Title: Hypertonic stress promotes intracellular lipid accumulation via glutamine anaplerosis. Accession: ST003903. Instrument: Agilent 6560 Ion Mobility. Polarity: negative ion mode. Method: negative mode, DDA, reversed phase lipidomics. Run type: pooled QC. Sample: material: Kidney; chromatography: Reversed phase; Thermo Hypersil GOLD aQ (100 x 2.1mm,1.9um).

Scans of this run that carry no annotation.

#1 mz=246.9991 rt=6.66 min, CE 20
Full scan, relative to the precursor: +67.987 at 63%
mz | 133.913 | 140.935 | 140.994 | 142.039 | 147.021 | 152.892 | 154.940 | 157.182 | 172.949 | 176.844 | 178.994 | 180.120 | 188.176 | 190.098 | 196.036 | 197.152 | 219.227 | 241.758 | 246.997
INTENSITY | 34 | 20 | 285 | 32 | 98 | 25 | 27 | 20 | 23 | 25 | 999 | 20 | 61 | 164 | 25 | 31 | 46 | 34 | 182

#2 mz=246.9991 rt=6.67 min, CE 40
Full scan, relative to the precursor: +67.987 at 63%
mz | 117.846 | 118.141 | 118.943 | 122.103 | 128.995 | 131.917 | 133.981 | 135.070 | 141.182 | 151.960 | 153.921 | 164.175 | 166.083 | 176.997 | 185.794 | 186.791 | 203.970 | 206.981 | 207.164 | 218.840 | 222.844 | 241.968
INTENSITY | 138 | 63 | 63 | 305 | 999 | 106 | 63 | 63 | 137 | 85 | 107 | 95 | 116 | 594 | 65 | 177 | 571 | 738 | 68 | 116 | 85 | 76

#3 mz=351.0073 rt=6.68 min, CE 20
mz | 122.077 | 162.841 | 169.157 | 178.987 | 187.223 | 199.001 | 206.985 | 229.031 | 231.004 | 238.788 | 240.984 | 241.158 | 244.980 | 245.001 | 264.260 | 264.992 | 283.001 | 290.989 | 307.214 | 310.983 | 334.694 | 341.990
INTENSITY | 85 | 151 | 109 | 458 | 118 | 317 | 257 | 106 | 541 | 100 | 272 | 84 | 458 | 175 | 78 | 456 | 490 | 999 | 403 | 433 | 173 | 78

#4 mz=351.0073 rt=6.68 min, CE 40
mz | 138.999 | 156.990 | 158.816 | 162.008 | 170.988 | 178.991 | 179.014 | 185.965 | 203.816 | 214.991 | 223.769 | 259.714 | 263.997 | 264.033 | 270.147 | 288.087 | 290.044 | 290.998 | 291.230 | 316.805 | 325.378 | 336.930
INTENSITY | 448 | 131 | 47 | 47 | 640 | 631 | 89 | 44 | 120 | 678 | 48 | 765 | 999 | 103 | 44 | 44 | 36 | 110 | 166 | 40 | 36 | 66

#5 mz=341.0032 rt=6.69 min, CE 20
mz | 111.043 | 114.998 | 116.997 | 144.025 | 144.993 | 211.039 | 216.992 | 217.035 | 221.000 | 252.989 | 255.195 | 255.222 | 267.271 | 277.239 | 279.271 | 281.008 | 295.291 | 296.073 | 305.214 | 312.987 | 320.112 | 341.008
INTENSITY | 307 | 543 | 999 | 207 | 615 | 64 | 478 | 220 | 152 | 559 | 598 | 154 | 497 | 113 | 229 | 760 | 537 | 81 | 316 | 464 | 78 | 365

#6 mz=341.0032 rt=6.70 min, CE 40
mz | 116.990 | 122.130 | 128.990 | 133.937 | 140.998 | 173.089 | 175.000 | 178.893 | 194.004 | 201.061 | 209.025 | 214.001 | 230.248 | 253.204 | 253.232 | 255.868 | 255.917 | 258.197 | 263.927 | 265.267 | 292.789 | 304.119
INTENSITY | 473 | 223 | 999 | 63 | 668 | 77 | 715 | 87 | 360 | 58 | 244 | 190 | 113 | 58 | 58 | 300 | 54 | 104 | 159 | 816 | 776 | 63

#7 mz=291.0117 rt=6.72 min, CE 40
mz | 106.911 | 110.890 | 116.995 | 139.022 | 148.984 | 151.853 | 165.050 | 166.913 | 180.156 | 190.151 | 191.010 | 192.879 | 200.165 | 204.040 | 204.985 | 230.988 | 237.742 | 240.910 | 244.974 | 253.226 | 262.882 | 267.241
INTENSITY | 69 | 83 | 408 | 97 | 849 | 695 | 254 | 91 | 194 | 999 | 424 | 69 | 90 | 70 | 83 | 636 | 160 | 90 | 83 | 76 | 160 | 69

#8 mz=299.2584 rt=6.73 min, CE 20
mz | 104.861 | 112.892 | 127.977 | 137.999 | 138.825 | 140.972 | 183.066 | 183.116 | 190.995 | 207.000 | 215.765 | 237.222 | 238.101 | 244.006 | 248.726 | 253.251 | 256.084 | 265.170 | 268.265 | 275.782 | 278.980 | 288.955
INTENSITY | 548 | 41 | 55 | 37 | 64 | 37 | 999 | 37 | 46 | 50 | 50 | 661 | 124 | 37 | 55 | 596 | 41 | 60 | 41 | 37 | 176 | 55

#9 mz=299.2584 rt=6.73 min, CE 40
mz | 126.058 | 128.056 | 132.953 | 136.175 | 151.130 | 156.030 | 168.872 | 182.985 | 183.014 | 189.787 | 189.825 | 190.991 | 201.001 | 203.811 | 204.971 | 218.990 | 237.097 | 244.191 | 261.981 | 265.125 | 272.174 | 292.191
INTENSITY | 34 | 45 | 49 | 34 | 49 | 999 | 38 | 973 | 87 | 141 | 87 | 960 | 545 | 41 | 30 | 463 | 50 | 34 | 34 | 49 | 49 | 45

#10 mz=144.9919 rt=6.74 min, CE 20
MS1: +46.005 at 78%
mz | 100.974 | 101.972 | 104.019 | 113.098 | 119.084 | 123.039 | 135.888
INTENSITY | 661 | 881 | 999 | 772 | 885 | 560 | 552

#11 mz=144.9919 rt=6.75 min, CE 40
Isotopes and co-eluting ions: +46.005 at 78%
mz | 106.943 | 109.857 | 110.141 | 113.902 | 116.000 | 116.143 | 124.889 | 141.034 | 141.815
INTENSITY | 196 | 999 | 372 | 196 | 261 | 229 | 849 | 424 | 360

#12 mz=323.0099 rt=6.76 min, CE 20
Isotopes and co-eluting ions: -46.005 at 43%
mz | 103.980 | 149.017 | 151.986 | 156.803 | 158.939 | 160.905 | 166.994 | 168.940 | 175.786 | 178.993 | 186.980 | 188.993 | 206.992 | 207.020 | 224.128 | 234.813 | 235.208 | 236.997 | 241.164 | 276.028 | 284.182 | 305.260
INTENSITY | 60 | 102 | 965 | 112 | 85 | 60 | 444 | 60 | 56 | 999 | 655 | 553 | 992 | 99 | 56 | 60 | 87 | 215 | 630 | 82 | 56 | 65

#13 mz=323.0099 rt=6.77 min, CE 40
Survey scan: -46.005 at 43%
mz | 110.061 | 110.901 | 112.928 | 114.084 | 131.064 | 154.897 | 181.900 | 189.014 | 191.236 | 198.998 | 207.095 | 210.111 | 214.078 | 218.043 | 247.894 | 252.983 | 263.187 | 272.208 | 278.044 | 294.687 | 299.011 | 311.107
INTENSITY | 325 | 207 | 163 | 163 | 163 | 150 | 222 | 942 | 207 | 999 | 742 | 207 | 148 | 186 | 207 | 340 | 148 | 178 | 207 | 163 | 155 | 192

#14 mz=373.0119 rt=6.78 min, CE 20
mz | 124.098 | 168.019 | 169.009 | 169.035 | 182.986 | 194.068 | 194.093 | 199.004 | 229.046 | 229.848 | 239.236 | 246.996 | 248.994 | 256.984 | 258.006 | 262.990 | 266.983 | 279.095 | 285.003 | 293.003 | 313.005 | 325.240
INTENSITY | 190 | 114 | 999 | 128 | 548 | 124 | 323 | 674 | 420 | 140 | 220 | 631 | 366 | 308 | 684 | 651 | 374 | 135 | 615 | 185 | 171 | 127

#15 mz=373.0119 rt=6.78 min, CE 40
mz | 111.005 | 121.028 | 121.053 | 128.994 | 139.108 | 149.022 | 149.098 | 176.992 | 177.107 | 182.069 | 198.251 | 239.232 | 255.166 | 292.179 | 300.366 | 302.110 | 305.181 | 318.261 | 326.382 | 340.667 | 354.001 | 355.311
INTENSITY | 711 | 705 | 87 | 999 | 267 | 570 | 832 | 933 | 265 | 101 | 72 | 223 | 67 | 67 | 243 | 91 | 130 | 91 | 128 | 87 | 135 | 67

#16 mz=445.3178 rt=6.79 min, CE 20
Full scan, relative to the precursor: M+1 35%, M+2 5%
mz | 112.014 | 113.022 | 139.074 | 142.026 | 214.002 | 225.008 | 253.985 | 256.975 | 279.240 | 294.031 | 330.978 | 336.920 | 360.949 | 361.003 | 361.037 | 364.983 | 365.066 | 381.227 | 387.005 | 405.033 | 409.217 | 445.316
INTENSITY | 118 | 387 | 294 | 30 | 114 | 52 | 56 | 183 | 106 | 78 | 258 | 166 | 117 | 314 | 40 | 137 | 207 | 54 | 258 | 88 | 219 | 999

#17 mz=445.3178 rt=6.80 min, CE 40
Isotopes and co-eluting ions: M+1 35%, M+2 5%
mz | 131.049 | 144.064 | 168.963 | 178.992 | 179.046 | 197.992 | 201.984 | 209.988 | 216.972 | 230.982 | 231.997 | 285.996 | 304.988 | 316.951 | 318.983 | 323.862 | 324.056 | 324.976 | 358.990 | 364.323 | 416.293 | 434.411
INTENSITY | 377 | 91 | 55 | 900 | 56 | 234 | 75 | 999 | 55 | 505 | 279 | 761 | 354 | 78 | 343 | 51 | 64 | 75 | 138 | 71 | 59 | 56

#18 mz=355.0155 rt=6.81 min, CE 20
mz | 116.995 | 179.070 | 204.997 | 207.025 | 223.001 | 236.275 | 242.988 | 249.008 | 250.942 | 255.232 | 266.985 | 274.023 | 278.938 | 293.286 | 293.719 | 294.974 | 297.157 | 306.976 | 309.284 | 309.319 | 314.976 | 337.274
INTENSITY | 668 | 189 | 483 | 623 | 999 | 168 | 606 | 465 | 214 | 659 | 591 | 198 | 438 | 484 | 235 | 705 | 409 | 637 | 785 | 699 | 196 | 545

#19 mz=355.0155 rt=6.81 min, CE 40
mz | 104.886 | 116.992 | 123.889 | 134.993 | 140.147 | 147.903 | 180.987 | 190.991 | 197.180 | 207.006 | 207.035 | 209.071 | 210.996 | 216.972 | 266.991 | 271.755 | 276.863 | 296.336 | 301.199 | 303.065 | 304.037 | 345.141
INTENSITY | 50 | 187 | 43 | 39 | 40 | 64 | 290 | 999 | 130 | 709 | 57 | 53 | 348 | 85 | 595 | 58 | 43 | 39 | 105 | 43 | 57 | 46

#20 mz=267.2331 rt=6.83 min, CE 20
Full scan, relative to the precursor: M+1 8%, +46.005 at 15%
mz | 100.123 | 117.138 | 122.998 | 123.027 | 123.050 | 136.970 | 147.118 | 147.173 | 161.000 | 164.889 | 169.895 | 197.166 | 202.800 | 210.219 | 213.946 | 215.239 | 220.236 | 229.885 | 230.750 | 232.040 | 258.789 | 259.864
INTENSITY | 57 | 43 | 999 | 62 | 36 | 47 | 108 | 47 | 407 | 47 | 70 | 68 | 126 | 58 | 43 | 47 | 101 | 40 | 40 | 40 | 54 | 61

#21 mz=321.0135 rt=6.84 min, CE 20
mz | 128.993 | 157.101 | 173.915 | 187.057 | 189.948 | 197.000 | 213.976 | 216.813 | 216.999 | 223.019 | 230.991 | 231.015 | 234.014 | 234.047 | 238.987 | 261.003 | 266.934 | 276.152 | 276.932 | 308.152 | 312.728 | 314.304
INTENSITY | 556 | 825 | 91 | 87 | 54 | 999 | 46 | 50 | 894 | 414 | 331 | 58 | 613 | 63 | 62 | 541 | 50 | 60 | 46 | 50 | 66 | 174

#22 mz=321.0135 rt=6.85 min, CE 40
mz | 113.109 | 116.994 | 162.855 | 166.992 | 168.164 | 171.981 | 176.997 | 178.986 | 186.001 | 186.031 | 192.937 | 193.972 | 201.194 | 214.791 | 216.982 | 235.981 | 239.213 | 240.818 | 240.984 | 244.147 | 281.283 | 286.008
INTENSITY | 48 | 609 | 79 | 341 | 44 | 44 | 999 | 233 | 737 | 96 | 63 | 68 | 44 | 80 | 567 | 63 | 52 | 200 | 450 | 111 | 40 | 40

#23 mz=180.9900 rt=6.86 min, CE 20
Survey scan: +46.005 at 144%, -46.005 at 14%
mz | 103.048 | 104.018 | 115.926 | 116.911 | 129.038 | 130.123 | 130.170 | 136.005 | 138.097 | 145.151 | 146.137 | 151.173 | 159.803 | 165.081 | 168.940 | 170.022 | 173.178 | 174.108 | 177.992
INTENSITY | 259 | 223 | 358 | 520 | 477 | 230 | 216 | 259 | 216 | 259 | 999 | 230 | 303 | 389 | 265 | 529 | 311 | 952 | 303

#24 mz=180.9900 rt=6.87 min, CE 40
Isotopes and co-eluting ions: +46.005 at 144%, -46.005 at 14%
mz | 101.912 | 109.115 | 109.886 | 117.070 | 121.046 | 122.838 | 123.920 | 130.833 | 145.105 | 150.089 | 150.925 | 161.836 | 162.921 | 171.075 | 171.977
INTENSITY | 799 | 422 | 600 | 666 | 666 | 599 | 932 | 467 | 466 | 599 | 609 | 400 | 999 | 339 | 466

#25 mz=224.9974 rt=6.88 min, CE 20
mz | 100.989 | 102.993 | 105.997 | 106.053 | 110.923 | 115.948 | 126.984 | 129.073 | 134.954 | 156.988 | 157.985 | 171.189 | 177.036 | 181.123 | 186.819 | 190.041 | 192.088 | 197.112 | 201.056 | 204.987 | 209.887 | 223.135
INTENSITY | 133 | 146 | 92 | 98 | 97 | 86 | 122 | 98 | 79 | 256 | 87 | 198 | 117 | 207 | 113 | 111 | 171 | 73 | 123 | 999 | 97 | 224

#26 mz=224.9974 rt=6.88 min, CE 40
mz | 104.102 | 106.849 | 120.072 | 126.871 | 134.832 | 136.941 | 156.016 | 184.195 | 188.085 | 194.175 | 197.166 | 198.143 | 199.246 | 202.969 | 203.107 | 209.950 | 212.803 | 216.818 | 217.090 | 220.778 | 221.989 | 223.096
INTENSITY | 169 | 236 | 270 | 999 | 248 | 211 | 513 | 218 | 237 | 270 | 169 | 203 | 743 | 203 | 205 | 169 | 608 | 475 | 310 | 203 | 203 | 456

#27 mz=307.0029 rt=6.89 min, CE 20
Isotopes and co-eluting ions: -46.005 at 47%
mz | 105.863 | 128.856 | 164.979 | 171.840 | 178.995 | 181.076 | 190.992 | 199.031 | 201.029 | 204.993 | 208.002 | 224.977 | 244.898 | 259.999 | 264.720 | 266.983 | 267.993 | 268.083 | 276.718 | 293.119 | 304.975 | 305.303
INTENSITY | 53 | 63 | 389 | 53 | 428 | 98 | 501 | 355 | 210 | 430 | 169 | 49 | 45 | 999 | 45 | 730 | 740 | 179 | 49 | 71 | 68 | 49

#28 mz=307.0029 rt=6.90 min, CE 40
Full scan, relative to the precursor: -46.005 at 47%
mz | 113.012 | 119.885 | 128.880 | 150.972 | 152.855 | 154.984 | 164.157 | 166.995 | 190.992 | 203.965 | 214.108 | 214.816 | 216.988 | 226.178 | 226.989 | 230.991 | 234.185 | 239.177 | 242.992 | 281.301 | 297.768 | 301.192
INTENSITY | 999 | 53 | 46 | 61 | 50 | 53 | 42 | 845 | 83 | 42 | 38 | 46 | 815 | 38 | 280 | 35 | 43 | 161 | 35 | 127 | 57 | 50

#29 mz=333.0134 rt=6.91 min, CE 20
mz | 108.966 | 112.865 | 116.995 | 118.046 | 135.974 | 137.860 | 140.127 | 149.003 | 154.065 | 181.025 | 185.013 | 204.992 | 224.097 | 234.763 | 238.815 | 249.275 | 266.145 | 266.974 | 292.986 | 294.002 | 295.063 | 314.335
INTENSITY | 88 | 63 | 999 | 69 | 89 | 115 | 78 | 547 | 874 | 82 | 65 | 651 | 201 | 101 | 89 | 254 | 99 | 446 | 936 | 610 | 101 | 63

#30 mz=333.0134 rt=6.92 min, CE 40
mz | 123.097 | 136.094 | 158.050 | 158.939 | 169.148 | 178.987 | 185.974 | 199.880 | 201.115 | 206.950 | 211.906 | 244.044 | 245.205 | 253.785 | 258.174 | 266.986 | 267.800 | 281.318 | 301.904 | 309.044 | 328.773 | 330.174
INTENSITY | 39 | 44 | 57 | 79 | 44 | 999 | 66 | 39 | 57 | 57 | 39 | 53 | 48 | 44 | 57 | 406 | 53 | 32 | 62 | 39 | 35 | 50

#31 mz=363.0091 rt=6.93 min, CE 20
mz | 114.058 | 115.899 | 123.978 | 134.824 | 142.131 | 142.991 | 166.154 | 174.824 | 210.996 | 219.025 | 220.923 | 222.995 | 231.008 | 234.995 | 237.083 | 258.998 | 302.974 | 322.996 | 335.050 | 343.194 | 344.993 | 353.387
INTENSITY | 79 | 47 | 78 | 40 | 46 | 735 | 53 | 53 | 488 | 43 | 62 | 127 | 999 | 231 | 43 | 82 | 96 | 954 | 47 | 47 | 246 | 43

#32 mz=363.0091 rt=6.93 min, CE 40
mz | 121.130 | 124.024 | 143.006 | 179.075 | 189.141 | 225.859 | 229.769 | 233.233 | 234.995 | 235.808 | 238.015 | 238.979 | 247.850 | 252.049 | 259.819 | 273.138 | 273.230 | 310.776 | 331.875 | 346.240 | 350.048 | 358.279
INTENSITY | 70 | 72 | 100 | 67 | 161 | 77 | 55 | 62 | 999 | 207 | 232 | 615 | 56 | 89 | 119 | 333 | 154 | 58 | 83 | 56 | 72 | 83

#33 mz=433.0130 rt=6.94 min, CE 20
mz | 109.915 | 143.073 | 196.983 | 210.983 | 223.004 | 239.918 | 251.007 | 259.035 | 287.332 | 291.006 | 291.266 | 297.085 | 303.931 | 307.878 | 312.986 | 329.003 | 344.967 | 354.872 | 363.126 | 374.449 | 403.189 | 408.809
INTENSITY | 91 | 726 | 999 | 154 | 173 | 83 | 219 | 73 | 85 | 871 | 73 | 78 | 88 | 220 | 468 | 344 | 74 | 78 | 78 | 73 | 130 | 485

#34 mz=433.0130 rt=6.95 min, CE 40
mz | 126.151 | 166.990 | 227.010 | 241.747 | 244.012 | 251.834 | 267.708 | 276.984 | 293.001 | 298.134 | 306.986 | 307.020 | 335.782 | 349.333 | 357.950 | 362.980 | 363.159 | 371.406 | 398.886 | 408.049 | 423.146 | 430.298
INTENSITY | 72 | 665 | 208 | 82 | 65 | 98 | 65 | 225 | 663 | 77 | 999 | 129 | 68 | 67 | 69 | 247 | 93 | 77 | 120 | 113 | 477 | 88

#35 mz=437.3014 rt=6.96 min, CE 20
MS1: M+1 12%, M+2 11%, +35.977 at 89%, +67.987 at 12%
mz | 110.984 | 126.100 | 141.100 | 165.054 | 225.964 | 241.108 | 249.032 | 252.981 | 256.268 | 260.033 | 266.986 | 272.995 | 273.024 | 290.121 | 291.005 | 293.001 | 302.989 | 352.983 | 355.036 | 405.272 | 428.482 | 437.306
INTENSITY | 461 | 52 | 34 | 110 | 38 | 96 | 205 | 287 | 55 | 209 | 62 | 383 | 33 | 109 | 218 | 419 | 326 | 171 | 278 | 248 | 28 | 999

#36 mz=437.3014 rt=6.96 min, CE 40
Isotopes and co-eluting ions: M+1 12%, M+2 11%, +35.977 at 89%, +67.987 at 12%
mz | 110.986 | 111.129 | 128.151 | 143.165 | 178.972 | 188.996 | 192.971 | 202.825 | 225.014 | 232.981 | 250.994 | 251.073 | 253.991 | 268.979 | 269.049 | 272.996 | 312.267 | 316.026 | 337.402 | 340.993 | 361.927 | 405.280
INTENSITY | 578 | 139 | 135 | 79 | 77 | 309 | 65 | 85 | 512 | 583 | 999 | 65 | 854 | 286 | 84 | 769 | 69 | 126 | 89 | 61 | 73 | 491

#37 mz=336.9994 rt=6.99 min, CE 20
mz | 116.993 | 138.011 | 139.829 | 172.945 | 173.000 | 193.005 | 232.981 | 234.744 | 235.127 | 248.995 | 254.085 | 254.822 | 255.922 | 256.984 | 268.985 | 270.977 | 277.210 | 288.282 | 292.973 | 293.281 | 297.253 | 321.028
INTENSITY | 685 | 67 | 62 | 129 | 303 | 385 | 781 | 82 | 579 | 309 | 67 | 78 | 59 | 239 | 540 | 999 | 86 | 82 | 390 | 340 | 63 | 220

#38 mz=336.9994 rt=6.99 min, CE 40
mz | 101.086 | 120.072 | 120.988 | 123.112 | 124.075 | 131.068 | 135.043 | 174.940 | 180.202 | 195.918 | 204.134 | 213.991 | 216.823 | 224.112 | 225.238 | 237.752 | 240.829 | 274.287 | 282.235 | 303.816 | 316.391 | 320.288
INTENSITY | 60 | 133 | 857 | 343 | 64 | 69 | 290 | 226 | 64 | 114 | 69 | 69 | 113 | 72 | 999 | 69 | 74 | 158 | 452 | 104 | 80 | 164

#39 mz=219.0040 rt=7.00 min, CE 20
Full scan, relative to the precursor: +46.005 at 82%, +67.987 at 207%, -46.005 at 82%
mz | 102.039 | 102.998 | 105.082 | 109.064 | 113.018 | 120.889 | 132.081 | 142.989 | 153.034 | 155.803 | 161.111 | 162.997 | 170.158 | 176.973 | 184.866 | 187.837 | 192.073 | 201.999 | 205.991 | 210.951 | 212.915 | 215.183
INTENSITY | 30 | 999 | 37 | 29 | 33 | 37 | 30 | 545 | 41 | 29 | 172 | 239 | 49 | 29 | 48 | 64 | 59 | 37 | 44 | 77 | 44 | 40

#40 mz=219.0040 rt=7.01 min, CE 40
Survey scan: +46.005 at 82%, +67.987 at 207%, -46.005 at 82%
mz | 104.998 | 110.843 | 126.143 | 130.106 | 136.135 | 137.848 | 143.181 | 146.928 | 158.829 | 172.002 | 172.018 | 172.926 | 174.889 | 175.800 | 178.020 | 181.928 | 184.087 | 185.898 | 186.154 | 186.974 | 188.892 | 209.917
INTENSITY | 999 | 73 | 52 | 185 | 83 | 94 | 83 | 52 | 52 | 70 | 86 | 84 | 105 | 241 | 250 | 104 | 219 | 52 | 114 | 974 | 95 | 94

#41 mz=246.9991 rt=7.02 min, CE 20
mz | 105.124 | 105.917 | 112.025 | 119.908 | 125.052 | 132.945 | 140.815 | 140.993 | 156.029 | 167.943 | 178.991 | 190.007 | 190.875 | 192.816 | 194.899 | 197.244 | 202.969 | 210.986 | 211.866 | 221.994 | 223.946 | 235.842
INTENSITY | 58 | 42 | 37 | 94 | 47 | 331 | 32 | 999 | 69 | 75 | 330 | 52 | 79 | 147 | 68 | 37 | 32 | 42 | 58 | 48 | 58 | 58

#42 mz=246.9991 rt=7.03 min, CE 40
mz | 100.998 | 101.068 | 110.039 | 116.997 | 119.981 | 128.995 | 129.026 | 137.037 | 140.993 | 141.178 | 178.185 | 178.987 | 193.062 | 193.227 | 201.930 | 207.957 | 219.092 | 225.123 | 231.121 | 239.993 | 240.786 | 242.223
INTENSITY | 50 | 42 | 45 | 670 | 41 | 999 | 64 | 55 | 130 | 237 | 135 | 968 | 36 | 33 | 38 | 70 | 54 | 50 | 731 | 45 | 55 | 41

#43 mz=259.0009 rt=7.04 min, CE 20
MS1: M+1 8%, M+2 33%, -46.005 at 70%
mz | 107.143 | 116.961 | 119.950 | 120.989 | 123.005 | 123.081 | 131.849 | 138.179 | 143.901 | 148.068 | 149.838 | 161.897 | 169.913 | 178.131 | 191.188 | 195.987 | 210.159 | 235.096 | 246.867 | 247.877 | 248.310 | 254.767
INTENSITY | 46 | 41 | 41 | 999 | 450 | 42 | 41 | 84 | 46 | 66 | 46 | 62 | 83 | 58 | 38 | 542 | 50 | 37 | 44 | 38 | 50 | 187

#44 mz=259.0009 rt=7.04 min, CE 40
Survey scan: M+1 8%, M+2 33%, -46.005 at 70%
mz | 100.106 | 118.993 | 127.887 | 129.105 | 140.989 | 142.969 | 155.075 | 156.959 | 159.988 | 163.823 | 176.100 | 180.936 | 187.147 | 196.828 | 197.083 | 198.251 | 215.817 | 224.086 | 226.042 | 236.083 | 245.115 | 255.183
INTENSITY | 160 | 145 | 143 | 100 | 999 | 145 | 157 | 116 | 130 | 157 | 114 | 172 | 129 | 160 | 102 | 101 | 108 | 659 | 129 | 143 | 129 | 158

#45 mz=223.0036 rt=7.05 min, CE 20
mz | 127.110 | 129.971 | 134.844 | 134.953 | 141.141 | 147.148 | 151.875 | 163.014 | 169.207 | 169.818 | 171.062 | 172.115 | 175.948 | 178.219 | 182.990 | 188.811 | 192.109 | 194.064 | 196.844 | 199.148 | 209.942 | 219.916
INTENSITY | 436 | 356 | 417 | 517 | 257 | 200 | 225 | 549 | 426 | 517 | 449 | 350 | 868 | 449 | 806 | 390 | 999 | 225 | 867 | 422 | 225 | 225

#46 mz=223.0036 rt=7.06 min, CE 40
mz | 101.140 | 106.977 | 117.880 | 120.057 | 122.050 | 123.966 | 151.973 | 152.925 | 157.849 | 160.945 | 176.908 | 180.903 | 184.201 | 184.814 | 187.936 | 187.961 | 187.999 | 194.912 | 202.248 | 208.114 | 211.941
INTENSITY | 22 | 24 | 29 | 57 | 25 | 155 | 29 | 32 | 25 | 39 | 36 | 29 | 29 | 32 | 999 | 165 | 50 | 25 | 29 | 31 | 29

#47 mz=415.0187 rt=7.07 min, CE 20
mz | 102.990 | 113.057 | 128.991 | 150.886 | 153.056 | 219.007 | 240.994 | 244.979 | 250.991 | 271.196 | 290.977 | 293.114 | 306.982 | 314.983 | 315.989 | 329.027 | 335.349 | 366.998 | 374.988 | 379.769 | 394.997 | 396.358
INTENSITY | 534 | 534 | 416 | 197 | 360 | 738 | 678 | 233 | 722 | 999 | 846 | 144 | 427 | 331 | 197 | 584 | 144 | 194 | 453 | 249 | 863 | 787

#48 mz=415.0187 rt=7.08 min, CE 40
mz | 112.113 | 119.981 | 154.992 | 200.805 | 228.742 | 230.989 | 238.990 | 239.046 | 240.990 | 243.003 | 247.883 | 283.168 | 304.318 | 318.298 | 327.021 | 356.142 | 361.339 | 364.830 | 378.057 | 387.977 | 400.443 | 407.248
INTENSITY | 64 | 69 | 574 | 73 | 63 | 615 | 999 | 59 | 611 | 489 | 65 | 82 | 161 | 73 | 385 | 59 | 78 | 79 | 224 | 239 | 64 | 83

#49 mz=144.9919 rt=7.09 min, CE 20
mz | 105.947 | 113.139 | 114.898 | 116.938 | 126.076 | 129.057 | 130.877 | 138.850 | 139.096 | 143.031
INTENSITY | 633 | 508 | 699 | 516 | 699 | 899 | 500 | 699 | 999 | 500

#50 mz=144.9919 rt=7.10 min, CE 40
mz | 101.922 | 108.030 | 119.114 | 123.869 | 139.096 | 142.113
INTENSITY | 614 | 537 | 999 | 537 | 537 | 614

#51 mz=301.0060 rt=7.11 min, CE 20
mz | 112.013 | 142.991 | 147.861 | 148.903 | 152.986 | 176.995 | 177.177 | 181.207 | 187.100 | 194.986 | 195.130 | 216.061 | 216.987 | 228.989 | 232.984 | 259.920 | 260.988 | 261.054 | 262.308 | 271.750 | 273.064 | 280.986
INTENSITY | 860 | 413 | 60 | 80 | 56 | 609 | 149 | 83 | 609 | 999 | 142 | 65 | 500 | 88 | 269 | 93 | 587 | 149 | 95 | 65 | 56 | 789

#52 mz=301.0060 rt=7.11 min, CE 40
mz | 103.032 | 104.998 | 110.039 | 110.054 | 126.098 | 128.911 | 148.022 | 150.140 | 151.134 | 154.990 | 155.014 | 165.935 | 190.987 | 192.984 | 195.033 | 214.039 | 217.920 | 227.030 | 237.057 | 251.823 | 277.251 | 289.884
INTENSITY | 95 | 656 | 59 | 52 | 389 | 90 | 85 | 58 | 90 | 999 | 59 | 52 | 186 | 528 | 72 | 789 | 54 | 483 | 445 | 126 | 51 | 55

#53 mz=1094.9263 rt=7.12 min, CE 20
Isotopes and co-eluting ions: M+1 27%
mz | 239.012 | 316.980 | 369.026 | 423.028 | 498.980 | 553.040 | 571.984 | 645.960 | 664.967 | 762.371 | 875.522 | 891.053 | 895.030 | 963.151 | 975.158 | 991.133 | 1011.032 | 1029.035 | 1030.939 | 1075.145 | 1076.169 | 1077.140
INTENSITY | 206 | 240 | 103 | 137 | 102 | 110 | 95 | 91 | 254 | 223 | 105 | 146 | 182 | 149 | 152 | 95 | 110 | 92 | 999 | 126 | 154 | 105

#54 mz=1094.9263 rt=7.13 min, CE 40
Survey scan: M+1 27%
mz | 111.973 | 204.990 | 207.005 | 214.992 | 218.982 | 225.016 | 229.144 | 308.993 | 339.991 | 351.004 | 383.316 | 392.993 | 419.008 | 435.403 | 445.973 | 473.282 | 482.003 | 600.992 | 605.665 | 662.992 | 803.423 | 1030.933
INTENSITY | 334 | 242 | 250 | 340 | 337 | 300 | 342 | 291 | 230 | 177 | 391 | 274 | 329 | 247 | 194 | 180 | 201 | 190 | 331 | 198 | 298 | 999

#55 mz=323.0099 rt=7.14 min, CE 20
mz | 117.948 | 142.840 | 143.985 | 157.906 | 173.146 | 178.097 | 198.985 | 216.897 | 218.182 | 234.999 | 257.001 | 260.744 | 274.992 | 277.886 | 278.748 | 279.339 | 282.996 | 293.119 | 296.761 | 298.116 | 301.789 | 303.198
INTENSITY | 64 | 76 | 72 | 56 | 56 | 847 | 64 | 413 | 56 | 999 | 428 | 76 | 388 | 57 | 175 | 68 | 479 | 72 | 56 | 72 | 64 | 85

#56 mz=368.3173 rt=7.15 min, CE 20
mz | 112.958 | 116.068 | 128.996 | 130.089 | 136.919 | 151.015 | 178.990 | 189.207 | 214.933 | 217.090 | 229.047 | 245.018 | 249.016 | 254.247 | 264.996 | 273.050 | 286.971 | 288.989 | 295.298 | 324.325 | 350.432 | 368.319
INTENSITY | 124 | 603 | 293 | 482 | 75 | 602 | 698 | 757 | 130 | 93 | 357 | 497 | 290 | 548 | 514 | 610 | 250 | 389 | 433 | 999 | 106 | 567

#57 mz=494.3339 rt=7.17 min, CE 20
mz | 176.102 | 177.081 | 192.991 | 196.035 | 252.989 | 292.976 | 297.255 | 297.280 | 298.051 | 311.009 | 312.988 | 343.970 | 355.061 | 390.984 | 410.998 | 434.340 | 434.977 | 435.006 | 449.990 | 459.383 | 466.024 | 494.331
INTENSITY | 161 | 78 | 115 | 161 | 145 | 267 | 130 | 999 | 46 | 62 | 139 | 94 | 121 | 311 | 118 | 157 | 58 | 135 | 48 | 114 | 57 | 235

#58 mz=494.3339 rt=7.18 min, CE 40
mz | 104.004 | 109.010 | 123.005 | 124.918 | 162.044 | 166.991 | 201.999 | 229.983 | 243.996 | 253.010 | 263.039 | 267.000 | 270.994 | 271.985 | 278.993 | 280.981 | 290.008 | 302.990 | 350.985 | 368.320 | 434.981 | 473.993
INTENSITY | 367 | 377 | 999 | 308 | 801 | 536 | 478 | 245 | 250 | 457 | 324 | 388 | 238 | 382 | 774 | 473 | 382 | 547 | 585 | 370 | 278 | 360

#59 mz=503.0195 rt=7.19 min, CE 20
mz | 111.081 | 112.985 | 146.984 | 192.812 | 239.207 | 248.985 | 255.022 | 278.976 | 291.006 | 304.932 | 339.004 | 341.001 | 347.018 | 358.999 | 364.977 | 374.007 | 377.739 | 385.989 | 398.986 | 399.419 | 466.294 | 483.041
INTENSITY | 45 | 999 | 268 | 50 | 119 | 261 | 77 | 173 | 311 | 41 | 175 | 66 | 87 | 85 | 102 | 279 | 36 | 275 | 95 | 102 | 29 | 44

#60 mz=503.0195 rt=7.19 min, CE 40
mz | 128.993 | 143.072 | 143.097 | 159.044 | 171.002 | 238.993 | 245.013 | 255.178 | 263.025 | 268.989 | 275.274 | 291.009 | 314.970 | 327.992 | 328.029 | 338.971 | 379.092 | 379.126 | 381.220 | 427.777 | 443.979 | 453.732
INTENSITY | 666 | 930 | 132 | 905 | 123 | 401 | 236 | 158 | 510 | 383 | 112 | 949 | 122 | 999 | 112 | 427 | 178 | 158 | 146 | 112 | 723 | 194

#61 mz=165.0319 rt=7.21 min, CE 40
mz | 100.915 | 108.075 | 110.880 | 112.978 | 114.992 | 121.118 | 126.005 | 128.935 | 131.124 | 132.133 | 134.162 | 151.853 | 155.859 | 157.923 | 160.864 | 161.938
INTENSITY | 165 | 845 | 82 | 98 | 115 | 83 | 210 | 117 | 938 | 131 | 999 | 246 | 82 | 85 | 99 | 148

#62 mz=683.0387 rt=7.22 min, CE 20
mz | 112.051 | 133.011 | 139.008 | 167.071 | 170.089 | 186.996 | 219.024 | 231.022 | 238.994 | 284.992 | 285.207 | 311.163 | 355.043 | 393.001 | 461.001 | 499.002 | 529.449 | 562.987 | 567.459 | 583.281 | 603.023 | 629.447
INTENSITY | 483 | 706 | 996 | 921 | 653 | 481 | 547 | 721 | 500 | 919 | 475 | 563 | 999 | 928 | 497 | 796 | 784 | 553 | 966 | 478 | 531 | 591

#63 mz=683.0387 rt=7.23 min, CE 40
mz | 146.003 | 148.085 | 171.002 | 192.986 | 197.008 | 250.993 | 256.006 | 264.156 | 306.982 | 317.004 | 325.185 | 330.017 | 359.089 | 372.689 | 392.980 | 399.007 | 411.001 | 431.064 | 432.001 | 459.058 | 480.964 | 647.379
INTENSITY | 461 | 463 | 669 | 999 | 637 | 472 | 590 | 439 | 536 | 567 | 729 | 603 | 443 | 616 | 550 | 555 | 862 | 587 | 834 | 592 | 604 | 638
